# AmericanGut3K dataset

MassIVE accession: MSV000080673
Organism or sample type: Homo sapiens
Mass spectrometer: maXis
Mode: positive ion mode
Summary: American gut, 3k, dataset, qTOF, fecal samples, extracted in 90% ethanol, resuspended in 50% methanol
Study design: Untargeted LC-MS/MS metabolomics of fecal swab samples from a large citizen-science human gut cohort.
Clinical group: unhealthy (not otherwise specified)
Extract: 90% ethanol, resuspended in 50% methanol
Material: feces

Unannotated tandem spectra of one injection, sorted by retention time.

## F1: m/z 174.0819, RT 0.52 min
87.0433	53
104.0698	125
114.9723	51
122.0162	57
127.0465	46
134.1172	53
137.0450	46
149.0093	53
156.0627	48
163.1028	66
174.0819	999

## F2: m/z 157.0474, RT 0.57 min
83.0838	62
106.0096	76
106.9936	59
109.0760	62
125.0025	214
139.1133	103
157.0480	999

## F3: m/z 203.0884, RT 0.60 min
84.9583	126
109.0754	98
144.0640	165
146.0984	90
147.0719	94
156.1364	79
158.0866	87
158.1169	98
171.0616	106
172.0897	98
198.9896	90
200.9996	138
203.0896	999

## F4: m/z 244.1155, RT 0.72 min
101.0002	76
101.0577	110
109.0242	96
112.0502	124
120.0788	293
127.0501	276
146.0896	72
159.0426	107
162.0480	93
166.0889	999
167.0891	251
183.0598	96
184.9849	76
194.0394	141
203.9332	79
208.0648	110
208.0928	100
244.1147	317

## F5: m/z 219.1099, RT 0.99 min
85.0621	87
90.0534	266
98.0266	49
113.0622	71
125.9864	43
132.0750	56
143.0015	43
148.0489	52
150.0870	54
161.1331	57
167.9870	85
174.1122	52
184.1009	64
191.1447	69
201.0745	50
202.1058	358
217.1038	999
219.1092	563

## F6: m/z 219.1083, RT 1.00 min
90.0559	166
91.0575	67
130.0539	55
131.0827	73
134.9233	93
146.0166	67
147.1158	58
175.0266	70
191.0277	49
196.0425	90
201.0532	81
202.0997	154
203.0867	93
216.8337	64
217.1045	999
219.1077	697

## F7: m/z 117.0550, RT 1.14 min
74.9289	215
103.9581	291
117.0580	999

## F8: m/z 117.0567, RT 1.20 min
99.0430	999
117.0582	551

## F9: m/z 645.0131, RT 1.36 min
247.0798	560
339.2166	536
359.2374	609
386.9664	731
388.9991	999
430.0224	926
437.0657	463
472.9868	439
473.0191	512
499.9042	512
512.1570	390
598.9767	585
600.7857	414
605.4869	585
606.1536	463
620.2315	487
634.9933	634
642.0051	609

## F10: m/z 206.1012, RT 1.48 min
89.0601	23
117.0588	77
118.0673	63
119.0665	76
125.0185	21
128.0474	44
143.0740	59
144.0782	112
146.0601	340
147.0640	33
148.0619	30
149.1326	22
154.9745	25
159.0940	122
170.0620	48
188.0697	999
189.0742	139
206.1007	83

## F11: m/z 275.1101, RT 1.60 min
101.0573	73
114.9192	71
128.1526	89
147.0757	57
156.0610	64
163.0261	66
215.0316	41
230.0988	48
232.9575	62
245.0325	57
247.0153	55
252.0495	39
252.9216	73
259.1171	140
275.1113	999

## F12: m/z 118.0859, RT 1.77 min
113.0160	70
118.0855	999

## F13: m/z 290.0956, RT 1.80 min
126.0420	131
171.0542	160
172.0907	131
191.9982	217
197.0794	137
198.0424	148
203.0677	234
231.0815	314
240.1161	143
247.0815	148
253.9394	257
260.9114	143
262.0365	131
268.1128	183
273.0854	137
273.8053	211
285.8492	177
290.0921	999

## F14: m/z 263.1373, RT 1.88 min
86.0597	10
99.0974	11
116.0028	14
135.1108	13
147.0896	10
193.0567	11
194.0692	13
199.1567	16
204.1247	12
239.1572	13
261.1316	999
263.1375	282

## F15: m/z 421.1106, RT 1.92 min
133.0744	97
171.0567	123
182.0974	165
184.0905	81
195.0708	84
245.9380	84
252.0355	104
269.0341	114
279.1261	136
313.1522	88
331.1535	81
344.0765	114
350.8936	101
369.8348	84
375.2439	136
381.1740	84
386.4761	182
421.1060	999

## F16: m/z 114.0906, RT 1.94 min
113.0907	53
113.9710	102
114.0920	999

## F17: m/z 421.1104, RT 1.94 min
193.0687	92
230.0538	98
239.0890	163
240.1059	86
243.1264	110
246.1274	95
265.0129	80
278.8838	77
341.1179	77
346.9314	71
375.2054	71
395.9052	107
401.1520	74
402.1250	86
413.9509	89
418.3625	74
419.1573	92
421.1117	999

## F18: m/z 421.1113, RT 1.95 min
152.0689	70
163.0733	102
170.0278	84
178.9669	105
195.0595	157
195.0850	105
197.0116	93
239.0917	117
253.2457	73
261.1429	111
283.1601	108
292.0711	108
295.0121	76
321.1272	82
377.7550	111
404.1552	108
419.1158	93
421.1121	999

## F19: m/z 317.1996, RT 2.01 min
85.0646	26
87.0436	999
105.0441	26
107.0701	26
110.0599	29
113.0615	48
127.0381	26
131.0720	135
132.0734	44
175.0960	603
176.1021	43
241.1501	27
256.0101	29
263.1478	390
281.1557	90
281.2580	27
298.0594	27
314.9730	29

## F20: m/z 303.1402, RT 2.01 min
89.0597	64
123.9991	83
124.0610	70
142.0863	61
145.0640	78
151.0854	67
158.1137	106
170.9307	81
176.0723	67
188.1824	86
227.9742	72
240.1600	72
254.0738	64
259.1274	64
279.0844	81
284.1747	95
301.1161	134
303.1404	999

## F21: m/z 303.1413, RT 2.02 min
78.0984	80
142.0034	73
142.0832	57
166.9678	67
214.1085	44
217.1013	62
220.0654	99
220.1032	48
223.1040	62
224.0988	64
227.1015	51
245.1077	60
261.0478	46
267.0589	53
269.0972	48
269.1957	101
299.0670	46
303.1440	999

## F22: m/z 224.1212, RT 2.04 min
77.0594	29
89.0575	45
103.0387	35
103.0772	32
117.0540	999
118.0604	66
119.0865	27
122.0823	33
123.0963	48
124.0720	35
133.0852	77
135.0627	45
138.0620	26
161.0813	30
163.0978	126
179.0760	29
206.1243	27
207.1325	29

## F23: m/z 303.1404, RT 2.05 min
98.9777	73
104.0436	60
116.9854	63
147.1085	90
155.1132	75
156.0779	94
158.1178	82
161.0972	87
176.9477	102
178.1210	60
179.0895	68
217.1006	109
227.1113	63
252.0573	73
258.1231	92
280.0579	63
296.9542	65
303.1399	999

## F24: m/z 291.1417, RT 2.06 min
101.0583	50
144.1039	64
147.0848	57
150.0486	49
155.8927	59
168.0083	49
169.0677	50
188.0795	54
205.0211	57
206.0114	59
208.1191	70
214.0770	47
219.0660	47
220.1128	47
221.0709	57
240.9387	56
259.1116	177
291.1430	999

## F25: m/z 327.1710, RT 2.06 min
87.0472	140
101.0584	99
127.0425	99
147.0704	127
168.0874	112
190.0878	93
194.9527	118
203.0316	146
233.0314	171
246.0545	211
249.1009	118
258.0532	102
293.1290	105
308.0278	121
308.1635	124
311.1168	99
325.0468	127
327.1695	999

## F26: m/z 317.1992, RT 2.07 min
87.0433	999
89.0606	125
97.0705	44
124.0782	43
131.0717	99
175.0380	50
175.0969	542
176.0979	49
177.1042	51
216.1000	47
232.0639	42
245.1399	95
263.1485	564
264.1550	89
281.1275	46
281.1635	68
303.1437	45
315.1539	44

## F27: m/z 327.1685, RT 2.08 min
103.0355	81
112.0755	62
152.1036	95
175.0999	64
179.0788	62
195.0877	77
202.1105	81
205.0756	75
210.1145	129
220.1176	187
236.1104	85
244.1278	102
265.0130	64
265.2375	81
310.1819	91
313.1906	85
325.1198	68
327.1687	999

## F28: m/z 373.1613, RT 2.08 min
91.0558	458
95.0475	302
100.0489	302
153.0906	375
167.1360	510
178.0532	333
217.0533	437
224.8540	572
232.1096	406
256.0668	448
283.1378	583
287.9353	343
327.2575	323
346.0880	406
369.4486	375
371.1579	458
371.1950	999
371.2388	323

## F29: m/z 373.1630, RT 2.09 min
117.0997	683
127.0158	841
145.0342	763
153.0179	999
191.0610	789
195.0928	605
219.1269	605
243.1255	657
243.1581	710
283.0661	763
283.1362	920
285.1254	841
285.9369	657
287.1803	736
331.0111	605
349.0099	841
358.0018	736
360.0309	605

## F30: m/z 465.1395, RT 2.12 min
123.0717	104
136.0808	112
160.1260	115
195.0592	91
225.0104	77
237.9000	74
239.0869	107
239.1486	99
242.0818	82
243.0310	85
283.1143	110
313.1360	88
345.0674	82
383.1222	85
440.0098	82
445.9871	80
461.9937	80
465.1349	999

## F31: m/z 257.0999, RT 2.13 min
100.1127	34
118.0518	32
140.0639	33
174.0965	35
196.0931	22
197.1149	49
198.1271	28
210.0871	35
217.0287	35
217.0657	43
238.1035	25
239.0428	33
239.1503	84
240.1207	29
241.1106	30
248.0869	22
250.9343	28
257.0977	999

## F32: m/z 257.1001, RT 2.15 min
83.0845	18
95.0490	26
103.0716	21
128.9799	25
140.0200	21
140.0689	44
147.1186	22
162.0522	29
173.0267	15
203.0012	18
203.1159	27
212.0952	29
213.0717	44
216.9972	32
221.1647	25
233.0136	20
239.1120	24
257.0984	999

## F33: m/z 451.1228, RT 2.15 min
116.0730	72
146.0589	86
223.0841	70
226.9028	86
261.7600	102
272.0251	88
327.3451	88
331.1699	144
339.2166	68
355.0908	91
357.1356	70
371.1884	86
419.1871	147
448.1455	82
448.2043	100
448.2636	77
449.1936	140
451.1229	999

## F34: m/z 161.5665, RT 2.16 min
82.0193	58
91.0210	53
95.0155	96
100.9907	240
112.0345	78
119.0036	174
120.0068	100
122.0383	91
125.9875	85
126.0455	690
130.0505	98
130.9419	62
132.9563	67
138.0509	105
139.0541	443
148.0565	999
151.0309	102
159.0324	80

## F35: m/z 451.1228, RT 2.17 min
156.0135	112
199.1041	131
211.1370	83
218.1051	99
232.1094	106
237.0194	109
239.0938	86
248.9595	106
272.0728	109
285.1218	138
304.0927	93
331.1712	141
341.1792	86
370.0057	86
372.3125	122
393.0727	90
448.2554	122
451.1268	999

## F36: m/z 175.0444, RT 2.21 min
98.0131	14
104.0295	14
118.0217	12
119.0019	10
120.0270	18
126.0418	108
127.0150	18
130.0909	12
133.0302	90
136.0188	12
141.0525	39
142.0359	11
144.0387	12
146.0418	185
149.0147	10
155.0468	289
164.0421	14
175.0443	999

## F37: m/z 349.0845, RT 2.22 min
115.0037	40
163.0254	28
175.0496	33
177.0437	86
195.0531	96
203.0592	33
207.0533	54
221.0703	136
222.0760	42
233.0728	45
247.0852	54
265.0593	28
265.0970	62
291.0716	88
292.0739	35
305.0854	35
347.1705	63
349.0847	999

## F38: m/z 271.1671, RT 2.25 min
87.0440	40
101.0580	71
113.0590	37
135.0966	37
149.0134	49
176.0765	79
198.0578	53
201.0111	47
210.9910	50
230.1196	36
248.0833	32
248.8979	29
253.1633	37
271.1656	999

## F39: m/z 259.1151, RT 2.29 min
114.0580	121
133.0988	79
140.1060	73
145.0890	129
146.0973	79
149.1085	55
172.0454	100
196.0650	89
206.0538	81
215.0915	68
223.1350	102
225.0940	81
230.0813	58
232.0830	212
235.0631	139
240.0688	84
255.0928	58
259.1134	999

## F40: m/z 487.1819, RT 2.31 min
90.9771	99
102.0892	99
161.1303	102
204.0823	102
223.0960	93
225.0896	102
251.0779	123
327.0569	93
349.1802	205
393.2107	999
394.1755	99
394.2086	216
407.1886	164
408.9897	93
409.1735	383
410.1980	178
423.2137	161
487.1771	602

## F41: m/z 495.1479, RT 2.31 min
113.0613	30
147.0998	28
177.1076	35
184.0954	35
189.0549	28
200.0696	29
275.1815	28
284.1154	34
375.1955	146
376.2097	35
377.2127	37
378.2530	29
397.2018	33
455.5430	32
465.9669	34
493.1124	37
493.1641	86
495.1470	999

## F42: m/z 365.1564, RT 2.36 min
305.1559	147
306.1600	30
363.1630	999
365.1577	318

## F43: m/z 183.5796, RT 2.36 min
93.9378	70
97.9654	36
113.9657	45
117.0201	51
118.9961	68
122.0440	39
135.0462	68
137.0880	40
139.0535	308
141.9554	76
145.0155	158
148.0566	384
159.9698	51
161.0649	999
162.0673	80
163.0269	275
180.8707	53
181.0391	118

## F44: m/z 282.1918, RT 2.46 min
79.0544	53
81.0676	49
89.0585	346
121.0624	48
129.0936	63
131.0454	55
133.0857	394
166.0466	75
177.1075	84
191.0836	68
207.1195	51
208.1023	49
223.1326	65
245.1500	53
265.1624	167
266.1051	46
266.1633	63
282.1880	999

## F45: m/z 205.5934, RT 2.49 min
78.9540	33
83.0861	30
126.0450	139
139.0520	163
143.0020	44
145.0161	148
146.0590	30
148.0559	34
149.9253	33
151.0338	66
161.0655	522
163.0282	175
164.0302	78
174.0703	34
181.0400	115
183.0775	999
184.0822	69
189.0438	82

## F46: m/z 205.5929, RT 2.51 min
100.9874	86
126.0436	106
139.0509	121
145.0159	132
148.0576	139
161.0074	90
161.0633	630
162.0505	55
162.0643	61
163.0275	648
174.0699	55
177.0434	76
180.9961	55
181.0374	199
183.0782	999
184.0764	100
187.0249	54
189.0456	178

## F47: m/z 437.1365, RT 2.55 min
159.0318	14
177.0484	13
207.0544	35
221.0711	33
233.0699	31
239.0298	10
247.0884	18
251.0824	29
265.0969	36
277.0913	19
291.1086	12
335.1422	19
379.1286	113
380.1294	23
393.1534	13
435.1577	17
435.2191	29
437.1377	999

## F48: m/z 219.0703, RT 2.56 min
83.0076	16
117.0395	28
126.0434	25
139.0515	61
146.0415	95
152.0630	25
154.0313	19
155.0466	59
159.0525	50
161.0658	157
168.0538	278
168.2047	16
177.0604	40
181.0629	116
190.0665	287
195.0543	17
207.0541	25
219.0706	999

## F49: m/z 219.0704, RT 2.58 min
93.0684	22
98.0124	27
103.0351	22
104.0282	30
117.9124	35
132.0393	26
133.0229	34
139.0520	101
146.0433	116
148.0569	22
155.0469	102
161.0652	89
168.0554	150
177.0487	24
190.0691	298
191.0714	32
201.1008	24
219.0710	999

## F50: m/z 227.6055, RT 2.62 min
129.8468	29
135.0489	42
137.0177	45
139.0517	156
143.0009	64
145.0175	166
161.0651	214
163.0288	316
180.0993	93
181.0403	109
182.0675	31
183.0780	472
189.0434	123
205.0505	34
205.0915	999
206.0924	71
207.0537	372
225.0689	32

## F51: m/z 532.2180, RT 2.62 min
203.0699	71
231.0626	90
260.0323	40
260.0657	53
275.0927	175
281.0786	43
294.0849	47
297.1104	126
325.1060	89
326.1121	46
327.0851	101
342.1062	56
415.2578	103
427.1471	51
473.1462	999
474.1499	287
475.1595	113
532.2180	947

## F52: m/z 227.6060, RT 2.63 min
126.0432	53
127.0104	59
133.0891	42
135.0489	44
139.0531	88
145.0172	60
148.0566	87
161.0647	537
163.0282	271
174.0711	48
177.0387	41
181.0374	132
183.0791	345
184.0793	48
189.0396	130
205.0908	999
207.0125	44
207.0554	419

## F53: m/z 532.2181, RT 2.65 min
175.0979	38
233.0762	41
236.0728	36
249.0476	46
265.0869	92
275.0889	96
276.0929	53
297.1161	64
298.1155	35
299.0998	44
319.0763	36
337.0664	39
342.1112	62
413.1254	46
473.1449	999
474.1480	269
475.1496	111
532.2192	957

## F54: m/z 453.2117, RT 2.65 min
393.2088	116
394.2138	18
451.2152	999
453.2124	92

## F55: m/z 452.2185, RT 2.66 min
393.1456	24
393.2107	622
394.2122	82
452.2190	999

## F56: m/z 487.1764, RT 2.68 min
180.1008	25
191.1128	14
195.0592	13
207.0434	23
277.1002	19
361.1809	15
369.6861	15
423.2301	54
429.1696	351
430.1744	44
443.1803	16
467.1698	59
468.1961	16
470.1993	16
485.2270	13
485.2740	17
485.4666	14
487.1764	999

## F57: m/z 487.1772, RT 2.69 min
87.0435	20
89.0566	17
103.0352	16
180.0982	19
182.1171	16
199.0416	19
239.0902	17
295.1539	25
408.2081	19
423.2327	62
424.2270	32
429.1716	349
430.1783	65
467.1715	18
467.2165	19
468.2191	25
485.2264	28
487.1746	999

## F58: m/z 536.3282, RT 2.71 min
87.0423	453
88.0441	146
133.0444	121
175.0959	121
256.1095	136
295.1573	130
309.1457	152
409.1208	124
460.2895	248
481.2678	295
482.2664	118
483.2769	549
497.2271	217
533.2438	152
533.6932	127
534.2177	130
534.3109	140
536.3292	999

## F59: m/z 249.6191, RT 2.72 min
139.0524	49
145.0172	122
148.0581	44
152.0607	46
161.0649	448
163.0280	218
174.0723	44
181.0391	92
183.0787	203
189.0420	213
196.0865	49
205.0912	519
207.0543	418
221.0713	47
225.0651	62
227.1047	999
228.1063	86
233.0701	256

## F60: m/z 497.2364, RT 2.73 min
407.1935	11
437.2373	98
438.2471	22
495.1392	11
495.2412	999
497.2364	450

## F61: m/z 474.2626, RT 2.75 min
87.0436	31
89.0594	400
90.0628	12
103.0382	40
131.0698	21
133.0858	416
134.0901	19
175.0955	16
177.1120	172
221.1383	55
265.1650	32
309.1920	21
327.2010	19
353.2167	15
371.2259	28
415.2545	28
459.2802	999
460.2829	126

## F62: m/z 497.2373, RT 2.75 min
437.2362	103
438.2381	22
495.2413	999
497.2429	103

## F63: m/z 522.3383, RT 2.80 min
87.0435	38
89.0592	536
90.0625	23
131.0698	21
133.0856	518
134.0891	38
177.1121	236
221.1385	74
265.1644	43
309.1916	29
353.2162	20
415.2531	25
459.2790	32
503.3063	999
504.3100	226
505.3116	57
520.3334	926
522.3403	50

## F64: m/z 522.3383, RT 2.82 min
87.0435	37
89.0594	493
131.0699	21
133.0858	511
134.0891	29
175.0961	19
177.1120	218
178.1150	20
221.1383	72
265.1638	45
309.1911	33
415.2538	27
459.2801	36
503.3064	999
504.3091	227
505.3120	51
520.3331	908
522.3392	55

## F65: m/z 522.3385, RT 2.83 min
87.0436	40
89.0593	494
90.0625	22
131.0701	27
133.0857	500
134.0886	32
177.1121	227
178.1146	21
221.1383	73
265.1644	37
309.1906	31
415.2558	23
459.2806	31
503.3069	999
504.3097	219
505.3126	54
520.3328	953
522.3375	53

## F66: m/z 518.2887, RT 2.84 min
87.0431	36
89.0594	410
90.0632	14
103.0381	38
131.0695	29
133.0857	436
134.0891	22
175.0968	20
177.1121	192
221.1388	63
265.1660	33
283.1748	16
309.1895	28
353.2173	21
415.2513	29
459.2807	25
503.3065	999
504.3100	159

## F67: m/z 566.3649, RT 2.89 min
87.0434	24
89.0592	320
90.0625	17
131.0699	18
133.0856	347
134.0885	24
175.0972	14
177.1118	155
221.1380	53
265.1640	32
309.1907	26
353.2161	18
503.3069	18
547.3325	691
548.3354	183
549.3375	42
564.3589	999
566.3646	68

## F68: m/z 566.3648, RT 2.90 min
87.0436	24
89.0592	289
131.0695	17
133.0855	318
134.0891	22
177.1117	164
178.1152	15
221.1381	48
265.1643	30
309.1902	25
353.2173	21
459.2799	13
503.3056	15
547.3321	695
548.3355	183
549.3373	40
564.3589	999
566.3643	61

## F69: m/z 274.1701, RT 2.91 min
89.0587	999
102.0674	225
108.0760	110
111.0726	166
124.0800	510
126.0535	107
133.0871	777
134.0893	86
140.0002	98
142.1532	113
155.0981	279
164.0932	104
175.0940	113
177.1112	733
192.9192	101
211.1346	95
251.0556	101
274.1664	317

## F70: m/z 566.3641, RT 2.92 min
87.0431	25
89.0593	346
90.0632	20
133.0857	373
134.0897	25
175.0967	19
177.1118	157
178.1145	17
221.1378	45
265.1641	26
309.1896	25
353.2173	21
503.3048	16
547.3321	674
548.3350	166
549.3395	36
564.3588	999
566.3641	62

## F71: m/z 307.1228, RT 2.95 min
89.0583	146
103.0385	89
133.0857	125
144.0771	51
146.0397	86
159.0492	106
168.0542	239
177.1117	49
181.0632	119
183.0768	47
190.0705	60
203.0737	158
207.0541	109
225.0898	172
247.0969	50
269.1137	50
284.1190	81
307.1217	999

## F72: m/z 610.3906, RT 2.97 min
87.0435	26
89.0593	261
90.0627	14
131.0696	13
133.0855	283
134.0889	23
175.0963	15
177.1119	123
221.1380	42
265.1642	23
309.1908	22
353.2161	16
547.3304	12
591.3585	508
592.3619	149
593.3658	33
608.3853	999
610.3907	72

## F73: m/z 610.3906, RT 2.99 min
87.0436	25
89.0594	248
90.0627	14
131.0703	19
133.0856	289
134.0898	24
175.0974	10
177.1119	111
178.1150	12
221.1380	32
265.1656	16
309.1896	14
353.2198	10
591.3583	430
592.3635	126
593.3636	29
608.3852	999
610.3906	70

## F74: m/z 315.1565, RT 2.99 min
89.0585	53
133.0850	33
161.0645	40
163.0309	29
166.0818	36
181.0340	28
189.0442	37
196.0835	31
199.1199	32
205.0903	26
207.0556	30
233.0747	74
240.1130	36
251.0773	57
271.1323	76
277.0981	78
293.1426	158
315.1567	999
